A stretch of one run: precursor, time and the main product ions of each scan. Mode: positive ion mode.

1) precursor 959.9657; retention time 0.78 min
Ion m/z:
176.103 234.918 240.984 247.936 299.922 324.948 338.110 339.912 427.417 508.920 599.952 601.955 673.929 693.940 860.542 949.919 958.000 959.963
abundance:
11 16 18 20 13 15 8 10 17 15 12 18 11 12 4 4 63 100

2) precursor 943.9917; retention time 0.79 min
Ion m/z:
75.892 238.047 364.972 402.972 438.053 471.810 501.157 714.388 818.217 822.012 846.368 943.985
abundance:
2 11 6 7 6 5 7 6 3 4 6 100

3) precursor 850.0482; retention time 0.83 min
Ion m/z:
235.979 245.946 246.918 248.920 271.058 301.974 319.935 359.946 370.978 380.739 380.963 401.987 432.930 451.953 459.995 460.992 471.971 482.997 501.036 503.950 543.963 559.008 563.960 583.964 583.990 635.966 655.981 675.971 676.978 765.986 808.001 808.478 808.905 809.005 810.005 850.048
abundance:
8 6 5 3 4 4 3 9 4 3 5 4 4 3 3 3 6 4 4 3 7 3 12 5 4 7 9 21 4 4 100 5 5 31 3 48

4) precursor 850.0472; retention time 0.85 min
Ion m/z:
164.964 212.920 216.951 227.923 228.920 238.958 245.937 248.912 297.919 299.930 300.925 319.934 338.929 359.057 431.952 440.994 449.949 451.964 471.960 503.929 524.967 543.961 563.963 564.995 584.022 592.022 636.879 655.984 656.981 675.975 693.982 695.977 807.997 808.999 811.038 850.044
abundance:
3 4 3 3 4 3 4 4 4 5 3 5 3 4 4 3 3 4 3 3 3 4 7 5 5 3 3 3 6 14 3 3 100 20 3 25

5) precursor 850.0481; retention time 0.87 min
Ion m/z:
175.986 226.964 236.960 245.942 247.933 258.956 267.942 289.946 299.926 317.935 321.964 359.941 360.089 401.981 424.990 431.961 436.940 451.967 460.012 462.010 470.954 472.964 542.007 543.947 544.966 564.008 581.977 583.970 655.971 675.969 680.961 765.961 808.000 809.004 810.012 850.049
abundance:
10 4 4 6 5 4 4 4 9 7 5 5 4 5 5 5 4 5 5 4 4 4 4 5 4 5 6 4 8 16 4 7 100 18 5 50

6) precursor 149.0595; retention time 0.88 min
Ion m/z:
90.020 107.050 149.058
abundance:
39 47 100

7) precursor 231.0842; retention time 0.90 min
Ion m/z:
118.090 155.111 157.047 202.049 209.070 231.084
abundance:
6 7 5 8 6 100

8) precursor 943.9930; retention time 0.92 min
Ion m/z:
160.931 310.805 311.061 355.171 365.011 542.202 551.993 576.926 598.993 604.764 645.980 657.253 687.887 779.762 861.600 868.669 903.001 943.989
abundance:
2 6 7 5 5 5 5 2 5 11 3 6 5 5 6 5 4 100

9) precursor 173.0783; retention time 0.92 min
Ion m/z:
145.099 154.095 171.006 173.080
abundance:
11 10 5 100

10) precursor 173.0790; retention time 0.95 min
Ion m/z:
127.075 131.930 155.064 155.105
abundance:
54 100 73 81

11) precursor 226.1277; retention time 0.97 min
Ion m/z:
123.046 127.115 156.968 160.982 167.101 189.045 191.094 207.143 209.086
abundance:
47 69 12 66 62 67 83 100 62

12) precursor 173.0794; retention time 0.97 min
Ion m/z:
83.050 113.100 137.094 149.134 150.014 157.088 173.078
abundance:
18 16 30 4 14 23 100

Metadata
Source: Homo sapiens
Acquired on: maXis
Preparation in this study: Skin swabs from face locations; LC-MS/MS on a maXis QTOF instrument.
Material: facial skin swab
Time: day 1, 8 hours after first use
Treatment: Colgate facial cleanser
Title: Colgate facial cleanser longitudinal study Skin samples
